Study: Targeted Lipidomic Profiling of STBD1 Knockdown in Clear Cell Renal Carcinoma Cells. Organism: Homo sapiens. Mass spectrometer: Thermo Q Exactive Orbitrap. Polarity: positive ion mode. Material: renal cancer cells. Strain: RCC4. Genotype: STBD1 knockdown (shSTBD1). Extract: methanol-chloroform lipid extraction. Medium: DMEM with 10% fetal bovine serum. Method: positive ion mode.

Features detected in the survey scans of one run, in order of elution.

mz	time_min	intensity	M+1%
576.4183	6.55	6.5e4	-
1339.7939	6.55	6.3e4	-
795.5172	6.55	6.2e4	64
636.4960	6.55	5.2e4	-
298.2457	6.55	4.2e4	-
729.5269	6.58	7.9e4	-
828.5543	6.58	7.3e4	43
819.2888	6.58	6.9e4	-
933.4848	6.58	6.1e4	50
1263.7535	6.58	3.7e4	78
800.5207	6.60	6.5e4	-
777.5071	6.60	5.0e4	-
717.5547	6.63	4.9e4	-
582.5462	6.66	7.8e4	54
414.4307	6.66	6.2e4	33
1153.7222	6.68	8.4e5	66
1175.7039	6.68	4.8e5	67
700.5729	6.68	2.2e5	39
520.5095	6.68	2.2e5	34
1197.6863	6.68	1.9e5	75
682.5623	6.68	1.8e5	43
608.4658	6.68	1.8e5	32
634.4815	6.68	1.7e5	32
1135.7112	6.68	1.2e5	52
804.5252	6.68	9.7e4	28
854.5704	6.68	6.9e4	60
538.5201	6.68	6.7e4	-
862.6260	6.68	6.5e4	47
630.4476	6.68	5.5e4	38
656.4636	6.68	4.7e4	52
1191.6691	6.68	4.4e4	71
1265.6732	6.68	3.3e4	-
844.6129	6.68	3.1e4	-
311.2580	6.71	8.3e4	23
538.5930	6.71	5.4e4	37
750.5645	6.71	5.2e4	-
803.5227	6.76	2.1e5	-
442.3543	6.79	1.7e5	28
600.5569	6.79	1.4e5	38
785.5123	6.79	8.5e4	62
